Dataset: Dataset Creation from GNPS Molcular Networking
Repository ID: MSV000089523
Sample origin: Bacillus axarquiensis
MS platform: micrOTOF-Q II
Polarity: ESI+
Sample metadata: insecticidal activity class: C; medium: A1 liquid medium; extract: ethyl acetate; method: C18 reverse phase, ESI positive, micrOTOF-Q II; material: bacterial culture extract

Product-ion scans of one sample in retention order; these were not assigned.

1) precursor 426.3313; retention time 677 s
MZ:426.332; I:100,
MZ:424.267; I:6,
MZ:299.200; I:4,
MZ:407.175; I:4,
MZ:410.162; I:4,
MZ:412.313; I:3,
MZ:98.092; I:3,
MZ:380.271; I:2,
MZ:408.233; I:2,
MZ:391.160; I:2,
MZ:409.153; I:2,
MZ:293.131; I:2,
MZ:410.292; I:2,
MZ:327.231; I:2,
MZ:310.133; I:2,
MZ:306.138; I:2,
MZ:326.141; I:2,
MZ:120.079; I:2,
MZ:102.052; I:2,
MZ:334.113; I:2,
MZ:311.121; I:2,
MZ:424.451; I:2

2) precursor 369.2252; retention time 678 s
MZ:369.224; I:100,
MZ:367.195; I:13,
MZ:353.259; I:6,
MZ:353.090; I:5,
MZ:345.114; I:5,
MZ:338.191; I:4,
MZ:122.086; I:4,
MZ:351.220; I:4,
MZ:278.056; I:4,
MZ:268.075; I:4,
MZ:352.097; I:4,
MZ:110.069; I:3,
MZ:113.037; I:3,
MZ:116.054; I:3,
MZ:109.063; I:3,
MZ:105.069; I:3,
MZ:322.125; I:3,
MZ:323.164; I:3,
MZ:120.076; I:3,
MZ:263.112; I:2,
MZ:281.151; I:2,
MZ:101.016; I:2

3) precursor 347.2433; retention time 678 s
MZ:293.204; I:100,
MZ:107.077; I:52,
MZ:111.077; I:47,
MZ:275.195; I:46,
MZ:276.198; I:45,
MZ:300.156; I:42,
MZ:301.146; I:39,
MZ:96.085; I:37,
MZ:105.054; I:36,
MZ:122.067; I:36,
MZ:328.150; I:35,
MZ:327.208; I:34,
MZ:331.148; I:32,
MZ:110.092; I:30,
MZ:302.155; I:30,
MZ:345.148; I:30,
MZ:313.192; I:30,
MZ:320.174; I:29,
MZ:101.046; I:26,
MZ:330.182; I:26,
MZ:317.124; I:25,
MZ:173.071; I:24

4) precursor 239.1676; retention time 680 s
MZ:154.068; I:100,
MZ:182.088; I:60,
MZ:155.073; I:51,
MZ:115.053; I:45,
MZ:181.082; I:30,
MZ:131.067; I:19,
MZ:120.059; I:18,
MZ:104.046; I:17,
MZ:129.066; I:14,
MZ:105.041; I:13,
MZ:183.073; I:13,
MZ:128.045; I:12,
MZ:103.031; I:12,
MZ:124.039; I:10,
MZ:143.057; I:10,
MZ:140.046; I:9,
MZ:141.060; I:9,
MZ:114.046; I:9,
MZ:122.068; I:9,
MZ:123.039; I:9,
MZ:116.058; I:9,
MZ:152.052; I:8

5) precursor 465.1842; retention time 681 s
MZ:465.183; I:100,
MZ:419.201; I:44,
MZ:390.163; I:41,
MZ:446.244; I:35,
MZ:132.051; I:32,
MZ:450.196; I:26,
MZ:312.207; I:26,
MZ:354.237; I:25,
MZ:463.210; I:25,
MZ:289.116; I:25,
MZ:372.177; I:25,
MZ:301.058; I:24,
MZ:272.102; I:23,
MZ:336.143; I:21,
MZ:283.117; I:21,
MZ:338.101; I:21,
MZ:428.171; I:21,
MZ:103.047; I:20,
MZ:286.243; I:20,
MZ:307.139; I:20,
MZ:113.018; I:19,
MZ:110.059; I:19

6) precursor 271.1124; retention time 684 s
MZ:111.054; I:100,
MZ:271.114; I:15,
MZ:112.056; I:13,
MZ:95.057; I:6,
MZ:136.052; I:5,
MZ:105.062; I:5,
MZ:109.078; I:5,
MZ:115.052; I:5,
MZ:95.009; I:4,
MZ:83.055; I:3,
MZ:255.107; I:3,
MZ:96.065; I:3

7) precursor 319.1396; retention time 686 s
MZ:273.134; I:100,
MZ:105.046; I:28,
MZ:274.134; I:14,
MZ:275.086; I:11,
MZ:136.053; I:6,
MZ:132.054; I:6,
MZ:255.122; I:5,
MZ:118.041; I:5,
MZ:302.147; I:4,
MZ:103.058; I:4,
MZ:301.158; I:4,
MZ:120.083; I:4,
MZ:178.057; I:4,
MZ:119.060; I:3

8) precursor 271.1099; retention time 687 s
MZ:111.054; I:100,
MZ:269.131; I:15,
MZ:255.131; I:15,
MZ:112.057; I:15,
MZ:107.066; I:12,
MZ:103.054; I:11,
MZ:97.070; I:10,
MZ:112.977; I:7,
MZ:115.051; I:7,
MZ:269.228; I:7,
MZ:225.122; I:6,
MZ:94.040; I:6,
MZ:84.058; I:6,
MZ:110.080; I:6,
MZ:181.122; I:6,
MZ:121.061; I:6,
MZ:125.057; I:5,
MZ:254.061; I:5,
MZ:124.079; I:5,
MZ:95.044; I:5,
MZ:117.059; I:5,
MZ:91.040; I:5

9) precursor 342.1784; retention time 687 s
MZ:117.039; I:100,
MZ:340.195; I:83,
MZ:326.202; I:67,
MZ:149.106; I:66,
MZ:106.061; I:58,
MZ:325.162; I:44,
MZ:120.057; I:43,
MZ:297.162; I:41,
MZ:151.068; I:41,
MZ:298.140; I:41,
MZ:309.171; I:39,
MZ:324.101; I:37,
MZ:285.091; I:36,
MZ:305.173; I:35,
MZ:314.150; I:32,
MZ:318.045; I:31,
MZ:323.197; I:31,
MZ:111.043; I:31,
MZ:313.208; I:31,
MZ:294.153; I:30,
MZ:145.036; I:30,
MZ:172.079; I:30

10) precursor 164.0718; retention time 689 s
MZ:105.069; I:100,
MZ:103.053; I:29,
MZ:104.038; I:22,
MZ:93.067; I:20,
MZ:108.087; I:12,
MZ:95.053; I:12,
MZ:103.914; I:5

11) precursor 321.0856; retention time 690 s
MZ:275.088; I:100,
MZ:273.133; I:67,
MZ:274.142; I:37,
MZ:105.042; I:33,
MZ:129.996; I:27,
MZ:103.055; I:26,
MZ:302.185; I:26,
MZ:111.980; I:25,
MZ:276.081; I:23,
MZ:110.060; I:22,
MZ:257.076; I:21,
MZ:319.149; I:19,
MZ:305.112; I:17,
MZ:290.160; I:14,
MZ:304.162; I:13,
MZ:116.056; I:11,
MZ:106.042; I:10,
MZ:144.019; I:10,
MZ:292.204; I:10,
MZ:130.069; I:10,
MZ:265.749; I:10,
MZ:293.004; I:10

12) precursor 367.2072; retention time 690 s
MZ:348.127; I:100,
MZ:330.243; I:95,
MZ:365.154; I:88,
MZ:324.078; I:50,
MZ:307.169; I:47,
MZ:349.152; I:44,
MZ:315.084; I:43,
MZ:105.080; I:43,
MZ:118.059; I:40,
MZ:351.155; I:40,
MZ:313.187; I:37,
MZ:323.121; I:36,
MZ:331.252; I:36,
MZ:104.047; I:30,
MZ:348.252; I:30,
MZ:100.071; I:29,
MZ:261.090; I:29,
MZ:265.130; I:29,
MZ:340.187; I:28,
MZ:107.087; I:28,
MZ:119.102; I:26,
MZ:329.095; I:26
